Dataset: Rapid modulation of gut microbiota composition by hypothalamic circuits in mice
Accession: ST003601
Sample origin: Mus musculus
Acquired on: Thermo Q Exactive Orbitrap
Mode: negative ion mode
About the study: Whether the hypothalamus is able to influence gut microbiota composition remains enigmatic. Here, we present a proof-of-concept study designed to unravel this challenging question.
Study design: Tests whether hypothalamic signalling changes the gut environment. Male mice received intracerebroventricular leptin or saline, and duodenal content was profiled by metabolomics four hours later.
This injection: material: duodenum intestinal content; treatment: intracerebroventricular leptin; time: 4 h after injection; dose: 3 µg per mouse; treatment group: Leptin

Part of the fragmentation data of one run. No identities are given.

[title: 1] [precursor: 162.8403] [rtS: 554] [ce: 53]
63.4817 (1)
79.3269 (1)
91.9896 (2)
118.2124 (1)
162.8405 (100)
//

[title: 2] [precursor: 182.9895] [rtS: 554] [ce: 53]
68.9959 (100)
112.9872 (23)
//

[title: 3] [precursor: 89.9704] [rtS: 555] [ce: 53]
62.9193 (93)
84.9166 (100)
85.0486 (87)
//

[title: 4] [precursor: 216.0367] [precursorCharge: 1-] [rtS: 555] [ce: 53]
51.0170 (35)
57.0150 (38)
70.9727 (48)
91.9921 (100)
162.1177 (49)
//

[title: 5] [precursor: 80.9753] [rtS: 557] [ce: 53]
50.4111 (69)
61.8722 (100)
62.2778 (71)
65.4529 (85)
72.3306 (71)
75.4463 (79)
//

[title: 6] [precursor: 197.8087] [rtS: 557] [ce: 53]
160.8435 (34)
162.8405 (100)
197.8089 (34)
//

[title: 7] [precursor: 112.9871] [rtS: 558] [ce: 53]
60.3041 (3)
68.2195 (3)
68.9958 (100)
91.9897 (4)
107.2486 (4)
//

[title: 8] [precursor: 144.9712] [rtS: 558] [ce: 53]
54.9926 (57)
76.9665 (59)
91.9910 (100)
118.1066 (63)
//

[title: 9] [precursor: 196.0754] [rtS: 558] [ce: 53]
59.0139 (8)
70.9462 (10)
72.9434 (10)
91.9904 (10)
115.8901 (5)
146.0840 (14)
160.8435 (100)
//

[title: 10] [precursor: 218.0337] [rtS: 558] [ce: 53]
71.0868 (76)
72.6473 (70)
91.9910 (100)
97.2096 (73)
97.2903 (81)
165.2779 (89)
177.2980 (98)
194.5295 (80)
210.9436 (99)
//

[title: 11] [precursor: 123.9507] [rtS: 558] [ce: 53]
60.9330 (100)
70.9467 (96)
//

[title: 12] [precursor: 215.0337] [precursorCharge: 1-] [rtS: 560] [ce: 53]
51.9437 (39)
54.4100 (35)
61.8239 (35)
87.7685 (41)
91.9925 (45)
106.8324 (43)
121.5944 (39)
215.0343 (100)
//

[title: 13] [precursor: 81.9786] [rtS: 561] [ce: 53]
55.2427 (94)
70.4095 (97)
76.9073 (100)
//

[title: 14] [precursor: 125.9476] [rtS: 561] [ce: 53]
57.3522 (58)
76.2302 (67)
91.9887 (100)
91.9935 (83)
101.9336 (68)
107.3775 (63)
119.2092 (74)
//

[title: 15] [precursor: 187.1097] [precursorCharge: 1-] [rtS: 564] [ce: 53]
73.0411 (42)
91.9921 (19)
130.0885 (100)
143.1204 (43)
187.1104 (82)
//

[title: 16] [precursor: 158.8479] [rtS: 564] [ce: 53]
68.3875 (12)
71.3365 (11)
73.3414 (12)
76.5938 (11)
79.7686 (11)
81.4860 (11)
82.2122 (11)
91.9896 (23)
129.3147 (13)
158.8481 (100)
//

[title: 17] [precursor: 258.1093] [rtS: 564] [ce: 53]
74.0251 (22)
97.0418 (18)
99.0575 (38)
184.8777 (100)
186.8747 (40)
202.8884 (43)
204.8854 (21)
219.8461 (40)
221.8436 (68)
258.1094 (28)
//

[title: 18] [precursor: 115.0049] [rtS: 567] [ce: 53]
51.3143 (59)
55.7796 (59)
71.0141 (100)
80.4458 (68)
86.2967 (72)
91.9926 (78)
//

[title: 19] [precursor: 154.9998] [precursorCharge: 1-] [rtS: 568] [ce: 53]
50.0556 (28)
55.0189 (100)
91.9888 (44)
91.9937 (35)
//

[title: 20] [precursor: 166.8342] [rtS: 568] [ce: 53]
68.9959 (76)
91.9914 (35)
128.9107 (31)
166.8341 (100)
//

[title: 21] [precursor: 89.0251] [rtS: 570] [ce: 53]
54.3468 (2)
57.3834 (2)
59.2375 (2)
71.0139 (3)
80.3830 (2)
89.0251 (100)
//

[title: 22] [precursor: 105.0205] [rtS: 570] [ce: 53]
59.0139 (66)
72.9934 (38)
75.0092 (45)
91.9896 (22)
105.0205 (100)
//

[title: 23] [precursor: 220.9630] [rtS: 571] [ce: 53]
68.9959 (79)
73.0410 (100)
112.9867 (14)
117.8532 (8)
120.1299 (8)
123.1431 (7)
147.0464 (12)
164.0728 (11)
//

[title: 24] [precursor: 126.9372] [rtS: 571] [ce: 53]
52.4918 (15)
81.0136 (16)
82.9467 (100)
91.9894 (60)
104.5453 (19)
//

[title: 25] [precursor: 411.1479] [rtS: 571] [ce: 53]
74.0251 (100)
76.0245 (46)
79.0225 (40)
91.9891 (44)
91.9942 (41)
242.1909 (40)
265.1788 (43)
344.0564 (45)
375.1735 (70)
//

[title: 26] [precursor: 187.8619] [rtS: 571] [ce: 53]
61.9884 (100)
62.8884 (17)
79.1131 (20)
91.9912 (48)
99.9267 (25)
141.8694 (84)
159.8805 (29)
//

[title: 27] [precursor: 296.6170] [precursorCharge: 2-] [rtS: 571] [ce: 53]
79.9577 (68)
91.9922 (25)
96.9610 (100)
168.2375 (11)
234.5941 (11)
251.5341 (11)
321.7971 (12)
345.3067 (11)
480.8486 (13)
496.2691 (27)
//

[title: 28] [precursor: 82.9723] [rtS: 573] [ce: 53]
58.0351 (9)
66.9593 (100)
//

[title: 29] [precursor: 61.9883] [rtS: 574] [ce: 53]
61.9884 (100)
//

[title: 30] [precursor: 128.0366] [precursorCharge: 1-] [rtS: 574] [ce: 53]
70.5492 (7)
91.9931 (11)
128.0369 (100)
//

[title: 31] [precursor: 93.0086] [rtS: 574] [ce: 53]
54.9422 (47)
62.9567 (51)
65.0146 (78)
93.0105 (100)
//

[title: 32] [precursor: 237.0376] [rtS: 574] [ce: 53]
58.9961 (100)
72.9409 (61)
75.0334 (49)
76.9528 (54)
143.0481 (87)
//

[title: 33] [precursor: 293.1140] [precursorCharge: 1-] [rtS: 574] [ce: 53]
63.9855 (44)
69.0296 (47)
91.9920 (100)
94.8741 (45)
217.0792 (67)
259.8297 (55)
293.1154 (95)
//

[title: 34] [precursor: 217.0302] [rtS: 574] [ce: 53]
57.9368 (64)
91.9889 (93)
91.9939 (88)
110.9068 (58)
116.0726 (100)
130.0888 (78)
144.9504 (71)
173.0952 (98)
//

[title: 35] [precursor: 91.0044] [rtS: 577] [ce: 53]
52.0274 (86)
62.7060 (99)
69.4790 (92)
70.1786 (100)
//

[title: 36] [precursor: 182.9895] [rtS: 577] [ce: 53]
68.9959 (100)
112.9871 (25)
//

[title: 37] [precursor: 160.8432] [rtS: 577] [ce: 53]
64.9860 (2)
91.9911 (3)
96.8981 (2)
160.8435 (100)
//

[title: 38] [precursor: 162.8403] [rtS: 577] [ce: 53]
91.9884 (5)
91.9941 (5)
94.1094 (3)
162.8406 (100)
//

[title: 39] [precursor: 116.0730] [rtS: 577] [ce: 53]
54.1395 (6)
55.3556 (7)
71.0108 (8)
75.1538 (7)
91.9935 (10)
102.7739 (8)
107.5225 (7)
116.0731 (100)
//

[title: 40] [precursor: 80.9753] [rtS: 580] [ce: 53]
50.4579 (84)
59.8116 (93)
60.0770 (89)
63.6718 (100)
//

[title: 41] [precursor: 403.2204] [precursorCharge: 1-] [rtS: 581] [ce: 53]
74.0252 (32)
82.8954 (28)
86.0122 (32)
90.0736 (40)
91.9894 (100)
113.1002 (28)
202.9116 (34)
247.8816 (34)
403.2213 (89)
//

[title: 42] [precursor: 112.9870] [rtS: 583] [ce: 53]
68.9959 (100)
//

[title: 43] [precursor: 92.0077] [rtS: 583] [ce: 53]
52.7107 (97)
56.5079 (95)
62.0125 (92)
63.4893 (94)
63.7052 (91)
69.5929 (100)
//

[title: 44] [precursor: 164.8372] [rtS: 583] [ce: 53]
55.2649 (8)
76.1358 (8)
91.9901 (15)
121.8584 (7)
137.6482 (8)
164.8374 (100)
//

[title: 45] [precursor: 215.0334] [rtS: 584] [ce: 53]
91.9890 (100)
91.9937 (88)
175.0450 (61)
179.0853 (71)
211.7828 (72)
//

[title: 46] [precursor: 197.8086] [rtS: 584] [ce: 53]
136.8855 (24)
160.8435 (40)
162.8409 (100)
197.8094 (57)
//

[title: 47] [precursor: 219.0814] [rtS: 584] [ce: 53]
68.9960 (100)
91.9886 (16)
91.9935 (20)
112.9872 (18)
141.1040 (15)
154.9486 (27)
//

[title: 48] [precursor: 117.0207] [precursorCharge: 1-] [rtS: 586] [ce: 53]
59.9919 (3)
73.0297 (100)
91.9901 (6)
99.0098 (6)
117.0209 (22)
//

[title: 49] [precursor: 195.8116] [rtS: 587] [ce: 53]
50.9721 (12)
91.9909 (46)
160.8434 (100)
195.8124 (38)
//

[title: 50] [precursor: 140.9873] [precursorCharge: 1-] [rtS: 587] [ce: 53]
58.9393 (74)
91.9897 (100)
110.0090 (76)
127.0881 (74)
//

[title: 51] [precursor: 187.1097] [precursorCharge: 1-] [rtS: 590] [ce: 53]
50.0723 (13)
88.0412 (58)
90.0022 (14)
91.9912 (23)
105.9222 (17)
143.1207 (37)
187.1104 (100)
//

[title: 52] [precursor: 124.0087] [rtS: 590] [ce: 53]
79.9578 (45)
80.9657 (100)
124.0091 (16)
//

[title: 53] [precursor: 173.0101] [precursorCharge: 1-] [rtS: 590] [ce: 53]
71.0142 (78)
91.9894 (87)
142.9998 (100)
160.9013 (65)
//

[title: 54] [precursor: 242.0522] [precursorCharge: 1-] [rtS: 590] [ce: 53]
61.9884 (100)
91.9931 (5)
114.9026 (3)
//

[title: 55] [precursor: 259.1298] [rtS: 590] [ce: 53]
58.2876 (43)
59.4618 (49)
65.7779 (48)
75.6834 (49)
90.2464 (54)
91.9924 (100)
177.9032 (57)
200.6225 (63)
222.5603 (72)
259.1311 (81)
//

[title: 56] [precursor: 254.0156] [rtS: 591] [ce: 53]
61.9883 (100)
91.9891 (9)
95.0227 (9)
138.9881 (8)
//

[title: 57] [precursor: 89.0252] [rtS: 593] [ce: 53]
63.5281 (2)
71.0140 (3)
89.0252 (100)
//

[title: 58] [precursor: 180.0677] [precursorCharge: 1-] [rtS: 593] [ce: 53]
56.9141 (35)
92.0269 (56)
120.0554 (89)
164.0450 (100)
//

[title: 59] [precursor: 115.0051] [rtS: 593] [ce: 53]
60.9204 (36)
71.0141 (100)
80.0347 (42)
91.9937 (77)
//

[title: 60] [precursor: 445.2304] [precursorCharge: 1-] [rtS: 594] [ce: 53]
68.0455 (27)
91.9914 (100)
109.0182 (64)
184.0639 (26)
398.2524 (32)
445.2328 (47)
//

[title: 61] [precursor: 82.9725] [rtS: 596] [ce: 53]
65.9921 (12)
66.9593 (100)
68.9408 (11)
//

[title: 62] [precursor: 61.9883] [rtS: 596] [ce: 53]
61.9884 (100)
//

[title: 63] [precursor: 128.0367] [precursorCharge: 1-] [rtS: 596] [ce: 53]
50.6915 (6)
51.3714 (6)
52.3176 (6)
55.5298 (6)
62.7296 (6)
69.2731 (7)
88.5009 (7)
89.5005 (7)
91.9906 (28)
128.0368 (100)
//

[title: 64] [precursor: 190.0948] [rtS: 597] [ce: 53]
76.8745 (19)
91.9907 (38)
127.0785 (44)
172.0712 (59)
190.0958 (100)
//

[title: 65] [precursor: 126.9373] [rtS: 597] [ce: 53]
64.8171 (15)
79.4865 (14)
82.3404 (12)
82.9466 (100)
90.3955 (13)
91.9927 (31)
114.0577 (13)
122.4408 (14)
//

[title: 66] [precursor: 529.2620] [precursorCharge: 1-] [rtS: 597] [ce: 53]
74.0251 (43)
91.9925 (100)
96.0103 (37)
101.0734 (47)
113.0368 (37)
380.9862 (27)
420.7587 (28)
//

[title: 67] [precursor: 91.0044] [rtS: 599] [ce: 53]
54.9452 (84)
56.7946 (100)
59.7887 (92)
60.9484 (95)
62.6953 (87)
70.0611 (98)
//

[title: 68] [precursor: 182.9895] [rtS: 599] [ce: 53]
68.9959 (100)
112.9871 (25)
//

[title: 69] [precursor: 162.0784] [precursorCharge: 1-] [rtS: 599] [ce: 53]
54.3555 (82)
54.4792 (78)
66.2253 (84)
152.7259 (100)
//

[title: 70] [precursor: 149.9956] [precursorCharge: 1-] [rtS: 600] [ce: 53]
58.2544 (49)
60.4785 (50)
60.4815 (57)
75.2776 (53)
77.9394 (56)
89.7150 (54)
95.4100 (56)
102.5116 (55)
106.0062 (100)
149.9953 (84)
//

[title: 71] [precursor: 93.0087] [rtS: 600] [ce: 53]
54.1704 (65)
55.2582 (82)
57.2997 (78)
65.0146 (90)
70.3435 (75)
93.0099 (100)
//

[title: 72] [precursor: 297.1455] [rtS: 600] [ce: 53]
51.9544 (23)
79.9578 (67)
96.9612 (78)
119.0521 (42)
126.0915 (29)
163.0410 (40)
164.9527 (34)
180.0677 (100)
212.8836 (31)
//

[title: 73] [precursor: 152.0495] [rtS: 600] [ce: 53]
54.2936 (75)
59.2159 (90)
62.7020 (78)
85.7919 (100)
122.6856 (79)
123.3897 (81)
141.0527 (86)
//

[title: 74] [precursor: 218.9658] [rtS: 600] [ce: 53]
68.9959 (100)
74.0947 (12)
91.9885 (14)
91.9934 (25)
112.9871 (27)
154.9491 (21)
//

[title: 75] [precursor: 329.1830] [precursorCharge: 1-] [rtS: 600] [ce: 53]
88.0414 (67)
91.9924 (100)
193.8673 (38)
329.1833 (100)
//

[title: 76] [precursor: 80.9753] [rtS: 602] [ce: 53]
51.8010 (88)
54.7047 (100)
56.6669 (92)
57.0014 (89)
59.5354 (94)
//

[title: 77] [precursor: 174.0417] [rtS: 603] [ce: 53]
84.0100 (12)
86.0254 (72)
89.0291 (10)
91.9923 (28)
113.0020 (13)
114.0212 (100)
140.9427 (12)
174.0414 (16)
//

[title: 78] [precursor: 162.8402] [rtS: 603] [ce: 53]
50.1722 (24)
50.6998 (22)
60.9650 (24)
120.1754 (29)
162.8412 (100)
//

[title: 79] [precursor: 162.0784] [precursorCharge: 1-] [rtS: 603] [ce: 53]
73.6580 (78)
75.8505 (80)
86.6865 (92)
91.9894 (100)
123.5099 (92)
//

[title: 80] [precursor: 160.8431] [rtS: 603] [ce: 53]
71.4912 (25)
91.4740 (27)
91.9890 (27)
91.9939 (30)
109.6214 (24)
113.5365 (28)
160.8437 (100)
//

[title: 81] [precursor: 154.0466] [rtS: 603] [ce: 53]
50.8724 (73)
53.9634 (77)
91.9926 (100)
147.7078 (75)
//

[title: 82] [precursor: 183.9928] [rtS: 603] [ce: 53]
63.0730 (17)
68.9958 (100)
69.9993 (55)
70.8963 (15)
91.9909 (30)
113.9458 (18)
113.9906 (20)
164.0233 (19)
//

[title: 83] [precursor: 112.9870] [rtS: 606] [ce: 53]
68.9958 (100)
//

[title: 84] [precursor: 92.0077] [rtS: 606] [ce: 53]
63.7656 (100)
69.1031 (91)
//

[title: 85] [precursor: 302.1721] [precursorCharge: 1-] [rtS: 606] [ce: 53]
61.9885 (39)
74.0250 (55)
74.9322 (32)
91.9909 (63)
109.1177 (30)
115.9490 (35)
132.1720 (29)
197.1313 (42)
258.2318 (28)
302.1731 (100)
//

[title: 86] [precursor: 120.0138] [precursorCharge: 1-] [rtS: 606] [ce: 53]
55.0030 (43)
58.9751 (38)
66.8921 (38)
77.9446 (40)
79.9870 (40)
86.0244 (39)
91.9908 (100)
101.0875 (44)
111.9395 (46)
112.1050 (38)
//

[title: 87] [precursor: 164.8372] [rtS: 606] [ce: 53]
52.5716 (25)
52.6386 (23)
52.7733 (24)
54.2548 (24)
65.7173 (22)
69.3116 (24)
93.4154 (33)
104.2534 (31)
164.8375 (100)
//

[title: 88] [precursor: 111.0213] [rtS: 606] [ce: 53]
52.5640 (27)
54.5018 (34)
54.8612 (34)
57.6178 (37)
73.0603 (40)
111.0217 (100)
//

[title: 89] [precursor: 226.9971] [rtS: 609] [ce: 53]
59.0137 (36)
71.0143 (35)
91.9919 (83)
112.9902 (100)
195.9451 (31)
//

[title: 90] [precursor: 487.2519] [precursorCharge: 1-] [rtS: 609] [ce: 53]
73.0410 (30)
91.9915 (40)
116.0731 (29)
122.9349 (13)
129.1048 (73)
173.0941 (20)
186.1258 (59)
225.1364 (30)
243.1467 (30)
487.2529 (100)
//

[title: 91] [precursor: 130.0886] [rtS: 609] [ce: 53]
50.9332 (73)
63.3676 (64)
63.8087 (74)
78.7280 (70)
78.8254 (62)
91.9925 (100)
108.9473 (65)
128.2321 (74)
//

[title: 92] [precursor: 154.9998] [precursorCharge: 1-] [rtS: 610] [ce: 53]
50.3985 (72)
52.8126 (74)
57.2256 (89)
67.7257 (82)
67.9545 (84)
76.0857 (100)
//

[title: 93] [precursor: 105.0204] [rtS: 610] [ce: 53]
52.3905 (32)
59.0139 (100)
63.7994 (34)
75.0091 (42)
105.0206 (93)
//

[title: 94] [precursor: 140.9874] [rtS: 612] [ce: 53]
53.0942 (41)
58.5414 (41)
82.1268 (50)
91.9895 (100)
110.8299 (51)
136.3022 (44)
//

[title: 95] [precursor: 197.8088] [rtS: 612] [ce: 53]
91.9892 (11)
91.9947 (9)
128.1003 (11)
133.9002 (9)
160.8434 (44)
162.8404 (100)
175.9123 (10)
187.9597 (10)
197.8090 (23)
//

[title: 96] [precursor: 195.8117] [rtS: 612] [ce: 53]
91.9899 (25)
97.0479 (11)
160.8435 (100)
195.8121 (36)
//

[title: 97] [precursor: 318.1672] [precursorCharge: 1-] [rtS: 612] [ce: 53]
91.9926 (92)
99.0499 (63)
143.1206 (100)
246.7303 (72)
262.3311 (67)
287.1395 (71)
318.1673 (89)
//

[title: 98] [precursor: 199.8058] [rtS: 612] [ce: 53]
50.6854 (38)
55.8361 (38)
66.3045 (45)
81.5384 (45)
91.9913 (80)
151.7764 (56)
162.8401 (96)
164.8377 (100)
//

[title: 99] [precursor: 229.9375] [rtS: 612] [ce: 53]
68.9960 (100)
69.8988 (15)
69.9994 (17)
91.9911 (27)
97.9326 (50)
112.9872 (17)
117.8757 (18)
189.1625 (22)
//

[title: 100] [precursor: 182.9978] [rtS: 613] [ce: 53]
68.9959 (100)
112.9872 (25)
//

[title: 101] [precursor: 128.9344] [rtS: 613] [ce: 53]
55.9176 (40)
63.6643 (38)
68.1047 (40)
84.9438 (100)
91.9884 (45)
103.1556 (42)
113.3886 (44)
//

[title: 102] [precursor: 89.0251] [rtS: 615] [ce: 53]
57.2340 (2)
58.1102 (2)
60.5194 (2)
62.2658 (2)
67.1942 (2)
71.0141 (4)
87.0094 (3)
89.0251 (100)
//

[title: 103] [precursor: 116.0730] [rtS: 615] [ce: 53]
74.0255 (16)
86.9007 (14)
91.9892 (16)
116.0730 (100)
//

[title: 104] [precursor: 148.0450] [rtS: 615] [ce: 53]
70.0910 (65)
86.9792 (69)
91.9921 (100)
119.8334 (66)
//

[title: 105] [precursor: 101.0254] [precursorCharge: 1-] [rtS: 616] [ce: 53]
70.8199 (56)
72.0931 (54)
72.7679 (53)
73.5246 (61)
82.2985 (56)
85.3595 (70)
91.9917 (100)
//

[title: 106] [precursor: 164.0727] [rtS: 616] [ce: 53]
52.2374 (62)
58.0592 (52)
80.3612 (55)
91.9904 (100)
148.3744 (62)
154.4976 (66)
//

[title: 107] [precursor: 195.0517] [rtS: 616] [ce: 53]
59.0138 (90)
81.9703 (73)
91.9893 (100)
91.9944 (90)
112.8978 (73)
142.0074 (74)
149.8314 (66)
171.1969 (70)
172.8474 (74)
179.7880 (74)
//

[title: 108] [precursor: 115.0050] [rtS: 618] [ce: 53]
52.1911 (43)
53.4689 (38)
54.8429 (42)
54.9088 (47)
58.1342 (43)
62.1039 (43)
67.5889 (43)
71.0140 (100)
86.5598 (47)
87.9067 (51)
//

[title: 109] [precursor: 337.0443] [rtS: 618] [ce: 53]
62.0935 (6)
78.9594 (100)
91.9893 (8)
94.8636 (6)
110.9873 (12)
111.0216 (18)
147.8509 (6)
203.9414 (5)
324.8099 (6)
337.0456 (9)
//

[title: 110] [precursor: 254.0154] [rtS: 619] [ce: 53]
52.9332 (6)
61.9884 (100)
66.9535 (6)
91.9933 (8)
164.8995 (6)
192.8287 (7)
//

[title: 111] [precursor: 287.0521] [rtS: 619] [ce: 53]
51.9366 (26)
91.9924 (34)
111.0213 (100)
112.8985 (28)
//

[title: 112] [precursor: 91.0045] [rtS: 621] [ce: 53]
52.5143 (90)
67.3680 (100)
//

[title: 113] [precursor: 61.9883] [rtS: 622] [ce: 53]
61.9884 (100)
//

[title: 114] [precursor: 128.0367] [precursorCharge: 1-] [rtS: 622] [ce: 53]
70.9019 (5)
91.9899 (9)
106.8553 (6)
128.0369 (100)
//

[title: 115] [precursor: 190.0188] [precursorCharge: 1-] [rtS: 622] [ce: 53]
72.0245 (34)
91.9925 (69)
112.0421 (100)
132.8865 (34)
//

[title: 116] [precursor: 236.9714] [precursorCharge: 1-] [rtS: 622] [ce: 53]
51.3588 (73)
54.3540 (58)
56.1646 (74)
56.8575 (79)
64.6055 (73)
66.4382 (71)
84.6712 (70)
126.8411 (96)
232.6790 (100)
//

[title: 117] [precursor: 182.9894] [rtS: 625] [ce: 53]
68.9958 (100)
112.9871 (24)
//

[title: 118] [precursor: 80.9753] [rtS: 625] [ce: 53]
59.7749 (87)
60.0572 (100)
67.5673 (98)
71.1454 (91)
//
